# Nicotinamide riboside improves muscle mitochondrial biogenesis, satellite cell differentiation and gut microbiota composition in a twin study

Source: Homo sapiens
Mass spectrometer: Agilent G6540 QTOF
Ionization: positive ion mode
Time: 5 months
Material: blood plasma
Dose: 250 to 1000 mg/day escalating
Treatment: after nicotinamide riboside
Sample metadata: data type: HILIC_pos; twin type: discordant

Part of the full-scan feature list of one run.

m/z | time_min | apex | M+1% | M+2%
275.734 | 3.60 | 8.7e2 | - | -
170.854 | 3.60 | 6.1e2 | - | -
159.050 | 3.60 | 5.6e2 | - | -
277.731 | 3.60 | 5.3e2 | - | -
262.168 | 3.60 | 5.3e2 | - | -
675.677 | 3.60 | 5.0e2 | - | -
98.919 | 3.60 | 4.9e2 | - | -
768.308 | 3.60 | 4.5e2 | - | -
676.675 | 3.60 | 4.4e2 | - | -
319.289 | 3.60 | 4.2e2 | - | -
468.580 | 3.62 | 1.0e3 | - | -
312.154 | 3.62 | 9.1e2 | - | -
504.208 | 3.62 | 7.3e2 | - | -
425.368 | 3.62 | 7.3e2 | - | -
435.179 | 3.62 | 5.0e2 | - | -
172.097 | 3.62 | 4.6e2 | - | -
585.357 | 3.62 | 4.4e2 | - | -
115.061 | 3.62 | 4.3e2 | - | -
244.191 | 3.63 | 1.4e3 | 18 | -
320.716 | 3.63 | 1.0e3 | - | -
658.507 | 3.63 | 7.6e2 | - | -
193.142 | 3.63 | 6.1e2 | - | -
81.988 | 3.63 | 5.1e2 | - | -
196.024 | 3.64 | 2.0e3 | - | -
226.159 | 3.64 | 1.3e3 | - | -
276.196 | 3.64 | 9.8e2 | - | -
205.125 | 3.64 | 7.9e2 | - | -
279.029 | 3.64 | 7.1e2 | - | -
266.105 | 3.64 | 6.3e2 | - | -
302.123 | 3.64 | 5.4e2 | - | -
122.081 | 3.65 | 1.0e3 | - | -
323.053 | 3.65 | 8.1e2 | - | -
318.719 | 3.65 | 7.0e2 | - | -
842.637 | 3.65 | 4.9e2 | - | -
289.293 | 3.65 | 4.6e2 | - | -
819.719 | 3.65 | 4.5e2 | - | -
821.711 | 3.65 | 4.2e2 | - | -
282.147 | 3.65 | 4.1e2 | - | -
351.329 | 3.66 | 7.7e2 | - | -
288.228 | 3.66 | 5.9e2 | - | -
798.781 | 3.66 | 4.2e2 | - | -
571.460 | 3.67 | 9.3e2 | - | -
199.129 | 3.67 | 6.8e2 | - | -
402.099 | 3.67 | 6.4e2 | - | -
103.050 | 3.67 | 6.3e2 | - | -
466.582 | 3.67 | 6.0e2 | - | -
453.402 | 3.67 | 5.8e2 | - | -
272.231 | 3.68 | 5.6e2 | - | -
312.159 | 3.68 | 5.3e2 | - | -
473.134 | 3.68 | 5.1e2 | - | -
498.400 | 3.68 | 4.6e2 | - | -
602.469 | 3.68 | 4.0e2 | - | -
364.341 | 3.69 | 1.5e3 | - | -
483.409 | 3.69 | 1.3e3 | - | -
157.133 | 3.69 | 6.9e2 | - | -
428.383 | 3.69 | 6.0e2 | - | -
122.054 | 3.69 | 5.6e2 | - | -
538.538 | 3.69 | 4.7e2 | - | -
224.129 | 3.69 | 4.3e2 | - | -
601.473 | 3.69 | 4.2e2 | - | -
273.049 | 3.70 | 2.1e3 | - | -
707.491 | 3.70 | 8.7e2 | - | -
246.784 | 3.70 | 7.9e2 | - | -
305.045 | 3.70 | 6.2e2 | - | -
272.233 | 3.70 | 5.9e2 | - | -
819.711 | 3.70 | 5.6e2 | - | -
237.233 | 3.70 | 5.5e2 | - | -
170.081 | 3.70 | 5.2e2 | - | -
347.314 | 3.70 | 4.5e2 | - | -
528.537 | 3.70 | 4.3e2 | - | -
304.060 | 3.70 | 4.3e2 | - | -
375.099 | 3.71 | 6.4e2 | - | -
815.717 | 3.71 | 5.1e2 | - | -
629.501 | 3.71 | 4.1e2 | - | -
380.337 | 3.72 | 1.8e3 | 31 | -
131.118 | 3.72 | 1.8e3 | - | -
312.326 | 3.72 | 9.5e2 | - | -
114.092 | 3.72 | 7.5e2 | - | -
109.076 | 3.72 | 4.9e2 | - | -
497.424 | 3.73 | 7.5e2 | - | -
398.372 | 3.73 | 4.8e2 | - | -
396.356 | 3.74 | 4.3e2 | - | -
244.263 | 3.74 | 4.2e2 | - | -
469.392 | 3.75 | 8.9e2 | - | -
615.487 | 3.75 | 7.4e2 | - | -
644.493 | 3.75 | 5.9e2 | - | -
213.140 | 3.75 | 5.2e2 | - | -
150.127 | 3.75 | 4.2e2 | - | -
628.499 | 3.76 | 8.0e2 | - | -
363.311 | 3.76 | 7.1e2 | - | -
358.094 | 3.76 | 6.7e2 | - | -
391.342 | 3.76 | 5.9e2 | - | -
392.249 | 3.76 | 3.8e2 | - | -
308.295 | 3.77 | 1.4e3 | - | -
333.299 | 3.77 | 8.8e2 | - | -
195.148 | 3.77 | 7.1e2 | - | -
234.222 | 3.77 | 5.7e2 | - | -
378.320 | 3.77 | 5.7e2 | - | -
173.094 | 3.77 | 5.2e2 | - | -
141.103 | 3.77 | 4.2e2 | - | -
708.495 | 3.78 | 5.9e2 | - | -
111.055 | 3.78 | 5.8e2 | - | -
164.075 | 3.78 | 5.8e2 | - | -
243.210 | 3.78 | 5.3e2 | - | -
251.183 | 3.78 | 5.1e2 | - | -
354.341 | 3.78 | 4.9e2 | - | -
304.742 | 3.78 | 4.0e2 | - | -
286.129 | 3.79 | 2.0e3 | - | -
385.348 | 3.79 | 6.5e2 | - | -
285.300 | 3.79 | 5.5e2 | - | -
585.474 | 3.79 | 4.3e2 | - | -
425.364 | 3.80 | 7.8e2 | - | -
222.113 | 3.80 | 6.9e2 | - | -
365.344 | 3.80 | 6.1e2 | - | -
172.097 | 3.80 | 5.3e2 | - | -
356.074 | 3.80 | 3.9e2 | - | -
512.415 | 3.81 | 2.1e3 | - | -
537.535 | 3.81 | 9.8e2 | 47 | -
541.449 | 3.81 | 6.4e2 | - | -
336.312 | 3.82 | 1.0e3 | - | -
256.177 | 3.82 | 6.7e2 | - | -
672.528 | 3.82 | 4.3e2 | - | -
556.442 | 3.83 | 1.5e3 | - | -
565.566 | 3.83 | 6.5e2 | - | -
408.331 | 3.83 | 6.1e2 | - | -
319.285 | 3.83 | 5.1e2 | - | -
107.071 | 3.83 | 3.9e2 | - | -
584.473 | 3.84 | 1.1e3 | - | -
229.199 | 3.84 | 6.1e2 | - | -
440.384 | 3.84 | 5.3e2 | - | -
309.298 | 3.84 | 4.3e2 | - | -
645.496 | 3.85 | 4.4e2 | - | -
153.138 | 3.85 | 4.1e2 | - | -
381.339 | 3.86 | 6.9e2 | - | -
168.123 | 3.87 | 8.0e2 | - | -
513.419 | 3.87 | 7.6e2 | - | -
181.134 | 3.87 | 6.1e2 | - | -
227.210 | 3.87 | 4.4e2 | - | -
282.279 | 3.88 | 9.5e2 | - | -
227.169 | 3.88 | 9.4e2 | - | -
658.510 | 3.88 | 9.4e2 | 45 | -
566.572 | 3.88 | 4.8e2 | - | -
665.461 | 3.88 | 4.3e2 | - | -
239.149 | 3.89 | 9.1e2 | - | -
604.384 | 3.89 | 5.4e2 | - | -
383.391 | 3.89 | 4.8e2 | - | -
266.153 | 3.89 | 4.4e2 | - | -
394.315 | 3.89 | 4.1e2 | - | -
312.161 | 3.89 | 3.8e2 | - | -
540.446 | 3.90 | 1.6e3 | - | -
377.325 | 3.90 | 1.3e3 | - | -
322.286 | 3.90 | 1.1e3 | - | -
96.922 | 3.90 | 1.0e3 | - | -
130.049 | 3.90 | 6.2e2 | - | -
672.524 | 3.90 | 4.4e2 | - | -
243.208 | 3.90 | 4.0e2 | - | -
288.290 | 3.91 | 2.0e3 | - | -
212.144 | 3.91 | 1.2e3 | - | -
199.129 | 3.91 | 7.6e2 | - | -
496.421 | 3.92 | 2.0e3 | - | -
288.228 | 3.92 | 5.2e2 | - | -
142.096 | 3.92 | 4.9e2 | - | -
356.078 | 3.92 | 4.8e2 | - | -
498.396 | 3.92 | 4.6e2 | - | -
222.111 | 3.92 | 4.4e2 | - | -
663.454 | 3.93 | 1.9e3 | - | -
392.290 | 3.93 | 4.5e2 | - | -
410.347 | 3.93 | 4.5e2 | - | -
453.350 | 3.93 | 4.3e2 | - | -
472.373 | 3.93 | 3.9e2 | - | -
439.382 | 3.94 | 1.7e3 | - | -
344.229 | 3.94 | 5.0e2 | - | -
206.190 | 3.94 | 3.8e2 | - | -
200.128 | 3.95 | 7.0e2 | - | -
122.054 | 3.95 | 7.0e2 | - | -
141.066 | 3.95 | 6.4e2 | - | -
213.197 | 3.95 | 5.9e2 | - | -
281.090 | 3.95 | 5.9e2 | - | -
541.453 | 3.95 | 4.7e2 | - | -
59.060 | 3.95 | 4.5e2 | - | -
142.099 | 3.95 | 4.5e2 | - | -
395.356 | 3.96 | 1.6e3 | - | -
614.484 | 3.96 | 1.5e3 | - | -
664.457 | 3.96 | 1.0e3 | - | -
309.225 | 3.96 | 5.2e2 | - | -
375.098 | 3.96 | 4.1e2 | - | -
64.015 | 3.97 | 1.3e3 | - | -
600.467 | 3.97 | 1.2e3 | - | -
336.320 | 3.97 | 9.0e2 | - | -
285.299 | 3.97 | 5.9e2 | - | -
252.205 | 3.97 | 5.6e2 | - | -
319.284 | 3.97 | 4.4e2 | - | -
195.150 | 3.97 | 4.3e2 | - | -
136.112 | 3.98 | 1.2e3 | - | -
114.056 | 3.98 | 9.9e2 | - | -
185.164 | 3.98 | 4.5e2 | - | -
139.123 | 3.99 | 1.5e3 | - | -
266.223 | 3.99 | 7.9e2 | - | -
139.050 | 3.99 | 5.4e2 | - | -
122.081 | 3.99 | 5.3e2 | - | -
304.060 | 3.99 | 4.7e2 | - | -
175.144 | 3.99 | 4.4e2 | - | -
145.077 | 3.99 | 4.2e2 | - | -
156.114 | 3.99 | 4.0e2 | - | -
157.171 | 4.00 | 5.9e2 | - | -
167.154 | 4.00 | 5.1e2 | - | -
665.461 | 4.00 | 4.2e2 | - | -
158.153 | 4.01 | 8.0e2 | - | -
242.222 | 4.01 | 7.5e2 | - | -
409.370 | 4.01 | 7.3e2 | - | -
557.444 | 4.01 | 6.0e2 | - | -
262.253 | 4.01 | 5.8e2 | - | -
181.168 | 4.01 | 4.6e2 | - | -
150.126 | 4.01 | 4.0e2 | - | -
203.063 | 4.02 | 7.2e2 | - | -
702.536 | 4.02 | 6.7e2 | - | -
195.185 | 4.02 | 5.9e2 | - | -
300.204 | 4.02 | 5.2e2 | - | -
283.176 | 4.02 | 4.5e2 | - | -
153.138 | 4.02 | 4.1e2 | - | -
336.312 | 4.03 | 7.8e2 | - | -
363.312 | 4.03 | 5.0e2 | - | -
279.160 | 4.03 | 4.0e2 | - | -
239.150 | 4.04 | 8.6e2 | - | -
131.162 | 4.04 | 6.4e2 | - | -
163.127 | 4.05 | 9.5e2 | - | -
351.331 | 4.05 | 5.1e2 | - | -
280.238 | 4.06 | 4.6e2 | - | -
158.041 | 4.07 | 6.8e2 | - | -
680.512 | 4.08 | 4.6e2 | - | -
204.171 | 4.08 | 4.4e2 | - | -
422.348 | 4.08 | 4.1e2 | - | -
205.154 | 4.09 | 9.9e2 | - | -
121.094 | 4.09 | 7.2e2 | - | -
80.948 | 4.09 | 4.3e2 | - | -
316.322 | 4.10 | 6.8e2 | - | -
111.091 | 4.10 | 5.6e2 | - | -
60.076 | 4.10 | 5.0e2 | - | -
177.140 | 4.10 | 4.2e2 | - | -
391.343 | 4.12 | 6.3e2 | - | -
702.529 | 4.12 | 4.7e2 | - | -
151.096 | 4.13 | 2.0e3 | - | -
234.222 | 4.13 | 5.1e2 | - | -
392.290 | 4.13 | 5.1e2 | - | -
528.434 | 4.13 | 3.9e2 | - | -
148.112 | 4.13 | 3.8e2 | - | -
143.118 | 4.14 | 1.2e3 | - | -
679.511 | 4.15 | 9.6e2 | - | -
152.071 | 4.15 | 9.5e2 | - | -
122.054 | 4.15 | 6.5e2 | - | -
208.132 | 4.15 | 5.2e2 | - | -
312.326 | 4.17 | 7.9e2 | - | -
378.324 | 4.17 | 6.8e2 | - | -
146.093 | 4.17 | 6.8e2 | - | -
707.489 | 4.17 | 6.8e2 | - | -
358.093 | 4.17 | 5.3e2 | - | -
283.173 | 4.17 | 4.7e2 | - | -
175.072 | 4.18 | 8.3e2 | - | -
203.066 | 4.18 | 5.9e2 | - | -
309.229 | 4.18 | 4.7e2 | - | -
202.180 | 4.18 | 4.1e2 | - | -
382.377 | 4.19 | 6.0e2 | - | -
453.343 | 4.19 | 6.0e2 | - | -
153.101 | 4.19 | 6.0e2 | - | -
201.160 | 4.19 | 4.5e2 | - | -
282.277 | 4.19 | 4.3e2 | - | -
175.145 | 4.19 | 4.2e2 | - | -
256.261 | 4.19 | 4.0e2 | - | -
285.296 | 4.19 | 3.9e2 | - | -
520.338 | 4.20 | 4.0e2 | - | -
256.175 | 4.21 | 5.6e2 | - | -
282.280 | 4.21 | 5.5e2 | - | -
688.518 | 4.21 | 4.3e2 | - | -
422.347 | 4.21 | 4.1e2 | - | -
172.097 | 4.21 | 3.9e2 | - | -
211.143 | 4.22 | 7.0e2 | - | -
425.370 | 4.22 | 6.3e2 | - | -
496.338 | 4.22 | 6.2e2 | - | -
227.174 | 4.23 | 1.2e3 | - | -
103.054 | 4.23 | 1.1e3 | - | -
174.124 | 4.23 | 8.7e2 | - | -
453.351 | 4.23 | 4.3e2 | - | -
210.050 | 4.24 | 7.7e2 | - | -
585.133 | 4.24 | 6.8e2 | - | -
222.113 | 4.24 | 6.1e2 | - | -
364.145 | 4.24 | 4.5e2 | - | -
385.350 | 4.24 | 4.3e2 | - | -
74.096 | 4.24 | 4.2e2 | - | -
408.209 | 4.24 | 4.2e2 | - | -
828.531 | 4.25 | 1.2e3 | 50 | -
258.110 | 4.25 | 1.1e3 | - | -
126.066 | 4.25 | 1.0e3 | - | -
105.954 | 4.25 | 8.6e2 | - | -
243.207 | 4.25 | 5.2e2 | - | -
226.024 | 4.25 | 4.6e2 | - | -
428.380 | 4.25 | 4.6e2 | - | -
430.168 | 4.25 | 4.3e2 | - | -
343.295 | 4.25 | 4.1e2 | - | -
336.318 | 4.26 | 8.1e2 | - | -
193.142 | 4.26 | 8.0e2 | - | -
237.233 | 4.26 | 6.9e2 | - | -
322.284 | 4.26 | 6.7e2 | - | -
402.098 | 4.26 | 6.0e2 | - | -
585.474 | 4.26 | 4.9e2 | - | -
187.144 | 4.26 | 4.9e2 | - | -
89.060 | 4.26 | 4.5e2 | - | -
458.184 | 4.26 | 4.3e2 | - | -
266.105 | 4.26 | 4.3e2 | - | -
311.315 | 4.27 | 9.0e2 | - | -
156.113 | 4.27 | 7.7e2 | - | -
226.187 | 4.27 | 6.7e2 | - | -
351.331 | 4.27 | 6.0e2 | - | -
312.228 | 4.27 | 5.8e2 | - | -
195.149 | 4.27 | 5.3e2 | - | -
181.134 | 4.27 | 4.5e2 | - | -
59.060 | 4.27 | 4.1e2 | - | -
127.086 | 4.28 | 4.5e2 | - | -
171.149 | 4.28 | 3.8e2 | - | -
428.337 | 4.29 | 1.0e3 | - | -
312.157 | 4.29 | 9.0e2 | - | -
453.398 | 4.29 | 7.4e2 | - | -
541.451 | 4.29 | 6.3e2 | - | -
199.129 | 4.29 | 6.0e2 | - | -
170.129 | 4.29 | 4.4e2 | - | -
659.513 | 4.29 | 4.4e2 | - | -
334.300 | 4.29 | 4.1e2 | - | -
185.164 | 4.29 | 4.1e2 | - | -
384.347 | 4.30 | 1.6e3 | - | -
244.191 | 4.30 | 1.1e3 | - | -
425.365 | 4.30 | 7.2e2 | - | -
363.310 | 4.30 | 6.6e2 | - | -
243.132 | 4.30 | 5.9e2 | - | -
372.344 | 4.30 | 4.3e2 | - | -
432.179 | 4.30 | 4.2e2 | - | -
257.221 | 4.30 | 4.2e2 | - | -
408.179 | 4.31 | 1.1e3 | - | -
394.166 | 4.31 | 7.0e2 | - | -
364.141 | 4.31 | 6.8e2 | - | -
424.199 | 4.31 | 6.5e2 | - | -
381.342 | 4.31 | 6.1e2 | - | -
290.107 | 4.31 | 4.9e2 | - | -
538.539 | 4.31 | 4.8e2 | - | -
196.146 | 4.31 | 4.3e2 | - | -
184.144 | 4.31 | 4.3e2 | - | -
312.363 | 4.31 | 4.3e2 | - | -
629.501 | 4.31 | 3.9e2 | - | -
337.143 | 4.32 | 2.1e3 | - | -
794.550 | 4.32 | 9.7e2 | 44 | -
435.179 | 4.32 | 9.6e2 | - | -
447.204 | 4.32 | 8.8e2 | - | -
172.098 | 4.32 | 8.6e2 | - | -
394.162 | 4.32 | 7.9e2 | - | -
483.179 | 4.32 | 6.6e2 | - | -
237.168 | 4.32 | 6.6e2 | - | -
495.237 | 4.32 | 6.4e2 | - | -
362.116 | 4.32 | 5.6e2 | - | -
141.102 | 4.32 | 4.5e2 | - | -
213.196 | 4.33 | 5.4e2 | - | -
225.128 | 4.33 | 5.3e2 | - | -
377.093 | 4.33 | 5.0e2 | - | -
469.435 | 4.33 | 4.2e2 | - | -
196.023 | 4.34 | 1.3e3 | - | -
266.223 | 4.34 | 7.7e2 | - | -
446.135 | 4.34 | 7.6e2 | - | -
289.292 | 4.34 | 3.9e2 | - | -
615.482 | 4.34 | 3.9e2 | - | -
117.058 | 4.35 | 1.5e3 | - | -
115.055 | 4.35 | 1.5e3 | - | -
249.135 | 4.35 | 1.4e3 | - | -
432.120 | 4.35 | 8.1e2 | - | -
667.191 | 4.35 | 6.4e2 | - | -
430.161 | 4.35 | 6.2e2 | - | -
155.118 | 4.35 | 5.5e2 | - | -
198.159 | 4.35 | 4.1e2 | - | -
528.197 | 4.35 | 4.0e2 | - | -
249.061 | 4.36 | 2.0e3 | - | -
142.065 | 4.36 | 1.9e3 | - | -
227.080 | 4.36 | 1.9e3 | - | -
170.060 | 4.36 | 1.4e3 | - | -
688.172 | 4.36 | 1.4e3 | 55 | -
158.082 | 4.36 | 1.2e3 | - | -
702.166 | 4.36 | 1.1e3 | - | -
157.077 | 4.36 | 9.3e2 | - | -
276.197 | 4.36 | 8.8e2 | - | -
867.544 | 4.36 | 6.8e2 | - | -
222.108 | 4.36 | 5.7e2 | - | -
231.075 | 4.36 | 4.7e2 | - | -
672.522 | 4.36 | 4.2e2 | - | -
115.086 | 4.37 | 1.7e3 | - | -
375.099 | 4.37 | 1.3e3 | - | -
541.233 | 4.37 | 1.0e3 | - | -
520.057 | 4.37 | 8.8e2 | - | -
136.076 | 4.37 | 7.3e2 | - | -
170.126 | 4.37 | 4.0e2 | - | -
359.125 | 4.38 | 1.0e3 | - | -
265.035 | 4.38 | 7.9e2 | - | -
145.080 | 4.38 | 5.6e2 | - | -
309.298 | 4.38 | 4.7e2 | - | -
203.064 | 4.38 | 4.5e2 | - | -
473.133 | 4.38 | 4.4e2 | - | -
